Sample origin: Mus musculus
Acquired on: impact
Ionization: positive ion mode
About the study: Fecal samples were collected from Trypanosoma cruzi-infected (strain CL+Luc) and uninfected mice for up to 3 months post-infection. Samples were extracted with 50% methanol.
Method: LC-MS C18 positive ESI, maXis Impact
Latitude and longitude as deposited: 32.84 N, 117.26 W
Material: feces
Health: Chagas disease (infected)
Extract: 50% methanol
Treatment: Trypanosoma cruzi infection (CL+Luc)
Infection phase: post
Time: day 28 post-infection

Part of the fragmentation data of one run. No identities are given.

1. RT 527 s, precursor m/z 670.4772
strong (>30%): 99.0854 108.0902 115.0808 117.0953 133.0890 157.1251 175.1366 186.1295 233.1786 313.2022 331.2131 389.2515 447.2945 448.2917 505.3344 563.3754 610.4180 621.4175 667.7310 668.0685 668.7424
medium (5-30%): 87.0496 157.1085 273.1695 371.2440 390.2506 506.3391 564.3809 610.0732 610.7391

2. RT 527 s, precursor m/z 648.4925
strong (>30%): 87.0481 99.0847 108.0898 115.0791 117.0948 157.1258 175.1372 233.1786 625.7393 645.0824 645.4137
medium (5-30%): 79.0703 97.0697 132.1055 133.0899 137.1099 291.2210 309.2300 313.2045 389.2502 419.2446 433.2750 447.2914 477.2866 505.3348 506.3309 525.2895 535.3293 563.3743 564.3647 621.4182 625.4088 626.0800 641.3682 645.7542 646.9142

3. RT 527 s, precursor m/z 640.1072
strong (>30%): 87.0484 89.0643 99.0853 115.0793 117.0950 133.0913 144.0802 157.1254 175.1377 177.1170 233.1775 389.2500 447.2935 513.3157 539.3047 563.3751 583.3341 621.4099 636.4016 637.4007 638.3834
medium (5-30%): 331.2061 481.2533 505.3387 525.2891

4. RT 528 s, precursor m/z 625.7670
strong (>30%): 622.0291 623.0347
medium (5-30%): 87.0495 89.0639 99.0843 117.0948 133.0897 144.0807 157.1263 175.1364 177.1156 389.2489 415.9745 429.2884 437.2389 447.2961 477.9807 481.2616 505.3350 539.3047 540.0051 549.3680 558.0138 563.3747 570.7134 597.3414 622.7234 623.3903 624.0399

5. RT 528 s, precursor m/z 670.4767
strong (>30%): 117.0951 157.1087 175.1366 186.1272 233.1775 313.2012 389.2529 447.2954 448.2959 505.3361 563.3748 621.4206 668.0704 668.7615
medium (5-30%): 81.0359 157.1246 331.2126 506.3404

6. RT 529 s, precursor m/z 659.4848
strong (>30%): 117.0953 175.1370 233.1790 331.2110 389.2538 447.2964 505.3361 563.3792 621.4182
medium (5-30%): 81.0367 87.0489 99.0858 115.0793 157.1083 157.1266 186.1286 255.1585 291.2220 313.2000 371.2443 387.2390 390.2593 429.2836 445.2825 448.3001 487.3272 503.3201 506.3384 561.3658 564.3849 619.4078 622.4282 640.0859 640.4207 656.0937 656.4388

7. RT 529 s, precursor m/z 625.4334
strong (>30%): 622.0302
medium (5-30%): 117.0944 133.0901 477.9878 540.0087 558.0175 623.0336
weak (<5%): 87.0492 115.0792 157.1287 175.1382 447.2914 505.3338

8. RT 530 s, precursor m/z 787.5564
strong (>30%): 87.0477 99.0851 108.0901 115.0789 117.0950 133.0893 157.1055 157.1277 166.1316 175.1374 186.1281 233.1773 389.2533 447.2968 505.3344 565.3561 623.3959 732.8181 733.1486 739.4816
medium (5-30%): 177.1184 273.1960 313.2036 391.2348 424.2760 433.2767 449.2677 453.2970 482.8200 507.3141 563.3734 569.3829 621.4221 624.4075 681.4395 733.4898

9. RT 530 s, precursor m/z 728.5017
strong (>30%): 87.0482 99.0851 108.0902 115.0795 117.0951 157.1250 175.1359 186.1283 233.1786 389.2540 447.2615 447.2958 505.3380 699.4811 699.9814
medium (5-30%): 81.0349 118.1000 157.1070 166.1301 215.1664 313.2024 331.2137 389.2181 419.2578 477.3026 505.2942 535.3461 563.3771 621.4103 651.4260 679.4288 703.4484 703.7924 704.1210 709.4808 726.7684

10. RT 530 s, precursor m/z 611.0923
strong (>30%): 87.0485 115.0787 117.0944 133.0913 144.0826 175.1350 177.1160 313.1989 389.2512 393.2115 437.2374 447.2922 495.2776 563.3774 567.3381 608.0416 608.3793 609.3391
medium (5-30%): 89.0623 99.0850 157.1273 331.2122 349.1832 390.2580 505.3372 527.3374 553.3183

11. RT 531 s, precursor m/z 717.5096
strong (>30%): 99.0852 115.0789 117.0585 117.0943 157.1264 175.0997 175.1359 233.1776 389.2197 447.2581 505.3008 563.3410 621.3802 679.4250 714.4802
medium (5-30%): 81.0357 87.0481 108.0913 157.1057 233.1422 306.2837 313.1655 313.2091 331.1813 332.1760 390.2220 448.2629 506.3023 564.3452 622.3919 680.4289 714.9863 715.4484

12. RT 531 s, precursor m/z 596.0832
strong (>30%): 87.0490 99.0848 108.0913 115.0798 117.0945 133.0900 157.1273 175.1371 177.1134 233.1758 313.2049 331.2141 371.2423 389.2534 393.2114 447.2947 451.2539 505.3219 509.2966 563.3804 567.3361 593.3678 593.7076 594.0388
medium (5-30%): 305.1617

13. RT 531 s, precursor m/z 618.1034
strong (>30%): 117.0953 175.1378 389.2509 447.2952 505.3371 540.0088 558.0125 596.0603 596.3974 611.3651 615.3911 615.7321 616.0619 616.4016
medium (5-30%): 89.0648 115.0790 133.0890 144.0818 157.1042 233.1780 313.2034 331.2158 375.2204 393.2142 404.2419 413.9806 433.2594 437.2416 448.2942 462.2821 475.9977 477.9874 491.2999 495.2781 520.3282 553.3235

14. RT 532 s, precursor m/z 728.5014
strong (>30%): 108.0907 117.0948 157.1257 175.1359 233.1763 389.2515 447.2931 505.3293 563.3754 674.1089 699.4776 699.9818
medium (5-30%): 87.0481 99.0850 115.0791 117.0570 147.1055 157.1077 186.1255 313.1996 331.2121 361.2212 389.2182 419.2619 477.3024 535.3462 593.3900 621.3781 621.4163 651.4324 674.7819 679.4454 700.4799 703.4532 703.7886 709.4688

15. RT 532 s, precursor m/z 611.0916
strong (>30%): 87.0478 89.0645 99.0853 115.0778 117.0953 133.0915 157.1254 175.1360 177.1140 313.1991 331.2083 389.2515 393.2065 440.2692 447.2932 469.2867 495.2840 505.3358 563.3730 609.3530
medium (5-30%): 108.0869 144.0799 157.1093 371.2414 498.3094 527.3295

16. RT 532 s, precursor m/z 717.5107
strong (>30%): 87.0488 115.0796 117.0588 117.0945 175.1363 233.1781 389.2166 389.2506 447.2563 505.2997 563.3469 621.3790 679.4224
medium (5-30%): 99.0833 108.0901 137.1103 157.1091 157.1262 159.1416 175.1002 186.1110 313.1611 331.2119 390.2198 390.2502 447.2919 448.2622 506.2983 564.3442 622.3867 659.4420 659.7731 680.4241 714.4695 714.9822 715.4782

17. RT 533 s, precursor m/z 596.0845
strong (>30%): 87.0475 89.0645 99.0860 115.0787 117.0957 133.0893 157.1263 175.1347 233.1777 389.2569 393.2130 447.2903 451.2531 505.3284 509.2947 563.3629 567.3362 581.3539
medium (5-30%): 108.0912 137.1111 177.1156 313.1988 331.2049 429.2883 476.2947 545.3661 593.7079

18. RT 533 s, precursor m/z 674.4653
strong (>30%): 670.9600 671.4598
medium (5-30%): 99.0832 115.0782 117.0958 133.0901 144.0796 157.1249 175.1372 177.1125 389.2575 393.2102 581.3526 614.7474 615.0792 670.4675 670.8832 671.9626 672.0873 672.4092 672.7449
weak (<5%): 87.0494 89.0644 108.0883 233.1769 391.2327 405.2457 447.2784 463.2908 477.2875 641.4331 653.4007

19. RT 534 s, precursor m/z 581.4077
strong (>30%): 87.0485 89.0641 115.0788 117.0944 133.0910 157.1248 175.1355 177.1152 313.2014 331.2081 349.1853 389.2521 407.2284 447.2949 465.2714 505.3375 523.3129
medium (5-30%): 99.0834 137.1103 387.2416 448.2943 483.3040 563.3741 579.3965

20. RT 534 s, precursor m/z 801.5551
strong (>30%): 87.0484 99.0855 108.0897 115.0797 117.0951 157.1250 175.1362 233.1773
medium (5-30%): 103.0426 118.0972 137.1116 147.0694 163.1010 186.1277 244.1700 291.2180 313.2029 331.2110 361.1884 371.2429 389.2486 419.2226 447.2950 477.2686 505.3362 535.3040 563.3797 593.3590 651.3909 709.4379 767.4731 781.8413 799.5458

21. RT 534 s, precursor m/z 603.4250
strong (>30%): 117.0956 581.7143 600.7208 601.0534 601.3845
medium (5-30%): 87.0495 103.0437 157.1252 175.1379 233.1764 313.1971 371.2387 389.2520 390.2579 393.2113 440.2682 447.2934 449.2365 498.3044 505.3378 563.3788 567.3350 576.7047 581.3762 582.0505 600.3928 601.7189

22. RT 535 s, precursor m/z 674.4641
strong (>30%): 670.9599 671.4619
medium (5-30%): 87.0500 89.0659 99.0850 108.0889 115.0801 117.0946 133.0901 137.1087 157.1264 175.1366 177.1173 233.1781 405.2462 433.2755 447.2996 462.2885 477.3068 490.3134 505.3314 563.3727 614.7449 615.0798 627.3586 641.3701 659.4357 670.4564 671.7495 671.9597 672.4105 672.7401

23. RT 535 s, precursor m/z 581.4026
strong (>30%): 87.0489 89.0638 115.0807 117.0953 133.0908 157.1232 175.1357 177.1145 233.1747 299.1426 305.1619 349.1861 371.2463 389.2534 407.2261 447.2936 465.2727 505.3274 563.3767
medium (5-30%): 99.0871 363.2023 506.3405 523.3120 537.3237 561.3676 579.0350

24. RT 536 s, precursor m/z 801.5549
strong (>30%): 87.0488 108.0896 115.0790 117.0954 157.1258 175.1368 233.1781 447.2952 505.3411 709.4331
medium (5-30%): 81.0353 99.0853 103.0444 133.0906 157.1063 205.1116 215.1497 331.2130 389.2518 419.2311 477.2767 535.3138 563.3834 593.3568 621.4249 651.4008 710.4452 721.4802 722.0016 745.5204 752.1688 752.5031 767.4730 768.4896 781.5200 782.1827

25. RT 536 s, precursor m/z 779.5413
strong (>30%): 99.0849 108.0905 115.0789 117.0937 157.1255 175.1364 233.1777 447.2901
medium (5-30%): 87.0499 103.0423 132.1053 137.1106 166.1337 186.1287 215.1541 234.1851 313.1980 331.2105 375.1999 389.2534 491.2859 505.3377 549.3167 563.3784 607.3753 665.4102 699.4799 723.4532 737.4965 750.5095 776.1606 776.5034 776.8317 777.5115

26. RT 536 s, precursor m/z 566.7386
strong (>30%): 79.0695 87.0475 89.0636 99.0852 115.0780 117.0946 133.0877 157.1272 175.1364 313.2044 331.2109 363.2002 389.2542 421.2413 447.2944 479.2831 505.3350 537.3226 563.3708 564.3796
medium (5-30%): 137.1103 233.1767 239.1526 275.1495 305.1254 319.1744 371.2396 403.2466 409.2618 506.3453

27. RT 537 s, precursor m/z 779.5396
strong (>30%): 87.0494 99.0846 108.0900 115.0788 117.0951 157.1261 175.1362 186.1271 233.1775 389.2542 447.2928 776.4991 776.8373
medium (5-30%): 103.0423 166.1312 179.1025 291.2120 313.1993 331.2148 375.1963 433.2434 491.2864 505.3312 549.3282 563.3779 607.3683 621.4203 665.4084 723.4580 724.4474 750.5098 776.1755

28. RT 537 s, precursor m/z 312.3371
strong (>30%): 88.0803
medium (5-30%): 121.0322 167.0329

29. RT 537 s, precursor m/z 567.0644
strong (>30%): 87.0490 89.0646 99.0837 117.0945 133.0921 175.1368 233.1810 310.3094 363.2021 389.2535 421.2419 447.2951 479.2868 505.3329 537.3254
medium (5-30%): 157.1246 186.1268 282.2845 305.1620 313.2004 331.2096 371.2434 435.2589 461.2895 490.3156 552.3456 563.3854 564.3768 565.0333

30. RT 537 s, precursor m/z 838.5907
strong (>30%): 87.0493 108.0898 115.0793 117.0954 157.1255 175.1365 186.1278 447.2963
medium (5-30%): 89.0629 99.0838 133.0905 151.0891 177.1153 215.1500 233.1749 244.1677 255.1598 389.2513 435.2596 493.3044 505.3391 506.3385 551.3353 563.3721 609.3784 621.4174 667.4166 725.4648 737.5096 781.5148 783.5086 784.5130 834.5394 835.5337 836.0491 836.5736

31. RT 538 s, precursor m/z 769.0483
strong (>30%): 765.5170 766.8334 767.1687 767.5048
medium (5-30%): 87.0487 99.0850 103.0432 108.0905 115.0807 117.0950 157.1271 161.0844 175.1364 233.1803 375.2018 433.2449 447.2897 491.2835 492.2941 549.3257 607.3666 665.4084 666.4186 707.8146 723.4542 724.4507 766.0215 766.5139 767.0287
weak (<5%): 81.0363 132.1070 157.1065 166.0945 313.2041 447.2598 752.1510

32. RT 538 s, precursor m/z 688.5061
strong (>30%): 117.0948 175.1362 233.1783 313.2021 331.2101 389.2529 447.2949 505.3347 563.3794 621.4207 679.4549
medium (5-30%): 59.0553 99.0856 108.0897 115.0798 133.0919 157.1057 157.1268 186.1271 215.1497 255.1613 371.2434 390.2564 429.2824 445.2794 448.2969 487.3278 503.3231 506.3396 561.3668 564.3781 619.4092 622.4244 630.4175 677.4426 680.4684

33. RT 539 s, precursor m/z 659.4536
strong (>30%): 87.0489 89.0646 115.0807 117.0955 133.0902 175.1369 177.1155 233.1788 389.2552 447.2964 505.3359 563.3741 657.7328
medium (5-30%): 101.0997 157.1261 166.0923 313.2012 484.2957 549.3542 583.3322 621.4150 641.3774 655.3884 657.4165

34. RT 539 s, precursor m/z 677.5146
strong (>30%): 674.1070 674.4422 674.7782 675.1114
medium (5-30%): 87.0482 99.0847 108.0901 115.0796 117.0950 137.1113 157.1270 175.1364 233.1767 675.4512
weak (<5%): 133.0889 166.1308 659.4316 659.7678 675.7782

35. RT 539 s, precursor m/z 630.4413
strong (>30%): 87.0490 89.0643 99.0835 115.0788 117.0951 133.0908 157.1240 175.1359 177.1130 233.1781 313.1986 389.2179 389.2518 437.2368 447.2622 447.2957 495.2810 505.3426 553.3291 611.3632 627.3965 627.7337 628.0738 628.3986 628.6555 628.9083
medium (5-30%): 108.0904 333.1895 593.3925

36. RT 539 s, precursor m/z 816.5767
strong (>30%): 87.0507 99.0850 115.0777 117.0953 133.0916 157.1072 157.1263 175.1368 177.1174 186.1278 233.1760 389.2557 391.2301 447.2936 449.2706 505.3365 563.3801 623.3941 681.4434 739.4827
medium (5-30%): 81.0369 108.0887 215.1503 371.2400 507.3141 565.3523 682.4382 740.4780 797.5251 814.5677 815.0702

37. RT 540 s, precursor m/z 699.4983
strong (>30%): 87.0483 99.0855 117.0947 175.1362 233.1785 331.2127 389.2523 447.2958 505.3345 563.3759 621.4166 645.0909 679.4594
medium (5-30%): 108.0909 157.1067 157.1257 186.1281 313.2022 644.7559

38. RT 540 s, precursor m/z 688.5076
strong (>30%): 117.0950 157.1258 175.1378 233.1771 331.2113 389.2513 447.2952 505.3353 563.3771 621.4193 679.4606
medium (5-30%): 81.0362 87.0479 99.0855 108.0899 115.0797 157.1072 186.1259 197.1184 291.2195 313.2023 371.2416 387.2410 390.2544 429.2826 445.2798 448.2979 503.3167 506.3365 561.3646 564.3806 619.4049 622.4201 630.0794 630.4182 680.4619

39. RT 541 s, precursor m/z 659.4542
strong (>30%): 89.0652 99.0838 115.0785 117.0955 132.1051 133.0910 157.1241 175.1371 177.1181 255.1562 313.1999 339.1916 368.2057 389.2491 447.2959 505.3344 563.3848 621.3948 655.3923 656.4000 657.4222 657.7308
medium (5-30%): 86.1010 426.2480 455.2679 605.0712 605.4108

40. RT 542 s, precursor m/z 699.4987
strong (>30%): 99.0850 115.0799 117.0949 133.0908 175.1360 177.1153 389.2536 447.2936 505.3367 563.3764 621.4164
medium (5-30%): 87.0477 89.0647 144.0792 157.1067 157.1277 166.0937 186.1281 233.1790 313.2021 331.2142 371.2424 448.2994 639.0953 644.7599 645.0908 679.4625 696.4664 697.4056
